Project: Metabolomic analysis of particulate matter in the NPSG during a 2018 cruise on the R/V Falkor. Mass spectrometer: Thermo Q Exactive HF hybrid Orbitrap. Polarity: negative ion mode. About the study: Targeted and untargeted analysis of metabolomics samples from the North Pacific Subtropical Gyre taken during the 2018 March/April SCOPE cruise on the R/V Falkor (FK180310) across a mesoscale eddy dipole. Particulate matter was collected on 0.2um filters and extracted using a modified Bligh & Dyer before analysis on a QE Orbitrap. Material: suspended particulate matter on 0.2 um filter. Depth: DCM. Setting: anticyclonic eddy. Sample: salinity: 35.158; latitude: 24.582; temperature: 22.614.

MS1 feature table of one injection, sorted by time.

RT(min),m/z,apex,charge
5.19,199.061,9.9e4,-
5.20,359.171,1.3e5,-
5.20,213.113,9.2e4,-
5.22,285.135,1.7e5,-
5.22,331.000,1.6e5,-
5.22,68.013,1.4e5,-
5.23,205.108,1.1e5,-
5.23,125.899,8.8e4,-
5.25,61.002,3.7e5,-
5.25,293.161,1.2e5,-
5.28,325.185,1.8e5,-
5.29,61.027,3.1e5,-
5.29,283.119,1.3e5,-
5.29,153.091,1.1e5,-
5.31,118.040,3.3e5,-
5.31,134.035,3.0e5,-
5.31,130.040,2.7e5,-
5.31,186.078,2.4e5,-
5.31,61.009,2.0e5,-
5.31,122.035,1.4e5,-
5.31,162.066,1.3e5,-
5.31,145.086,1.2e5,-
5.32,166.050,1.1e5,-
5.34,100.039,1.1e5,-
5.35,213.149,5.5e5,-
5.35,199.061,1.1e5,-
5.35,189.040,8.5e4,-
5.37,61.017,2.5e5,-
5.37,72.992,1.4e5,-
5.37,138.019,1.3e5,-
5.37,150.055,1.3e5,-
5.37,562.874,1.2e5,-
5.38,227.092,1.8e5,-
5.40,60.869,6.2e5,-
5.40,241.108,2.5e5,-
5.40,287.150,1.2e5,-
5.41,60.957,2.1e5,-
5.41,227.348,1.9e5,-
5.41,140.985,1.6e5,-
5.41,225.113,1.3e5,-
5.41,125.060,1.1e5,-
5.43,119.034,1.4e5,-
5.45,61.027,2.6e5,-
5.45,61.004,2.1e5,-
5.45,115.003,1.5e5,-
5.45,280.983,1.2e5,-
5.46,194.905,1.7e5,-
5.46,169.086,1.4e5,-
5.46,387.203,1.2e5,-
5.48,239.140,1.3e5,-
5.49,116.927,3.6e5,-
5.49,205.159,1.4e5,-
5.49,471.943,9.0e4,-
5.51,128.034,2.7e5,-
5.52,259.082,1.2e5,-
5.54,114.019,1.8e5,-
5.54,389.182,1.5e5,-
5.54,99.019,1.4e5,-
5.55,235.082,2.3e5,-
5.55,111.080,1.3e5,-
5.55,151.039,1.0e5,-
5.56,449.240,1.3e5,-
5.56,361.151,9.6e4,-
5.58,227.129,2.4e5,-
5.58,290.133,1.9e5,-
5.58,93.008,1.1e5,-
5.58,130.086,1.0e5,-
5.58,433.245,9.6e4,-
5.60,95.024,1.4e5,-
5.60,121.040,1.1e5,-
5.60,121.065,9.1e4,-
5.61,319.140,1.8e5,-
5.61,277.166,1.7e5,-
5.61,249.098,1.7e5,-
5.61,359.172,1.6e5,-
5.61,261.135,1.6e5,-
5.63,301.129,2.0e5,-
5.63,60.974,1.6e5,-
5.63,225.113,1.4e5,-
5.63,137.940,1.4e5,-
5.64,305.161,1.1e5,-
5.66,116.071,3.4e5,-
5.66,331.177,2.2e5,-
5.66,361.187,1.3e5,-
5.66,138.019,1.3e5,-
5.67,231.087,5.2e5,-
5.67,291.145,4.0e5,-
5.67,189.040,1.2e5,-
5.70,219.087,6.0e5,-
5.70,178.071,3.9e5,-
5.70,60.978,1.7e5,-
5.70,213.113,1.2e5,-
5.72,171.066,3.6e5,-
5.72,131.035,3.0e5,-
5.72,273.098,3.0e5,-
5.72,133.051,2.5e5,-
5.72,107.024,2.1e5,-
5.72,147.066,1.9e5,-
5.72,131.083,1.7e5,-
5.72,375.166,1.3e5,-
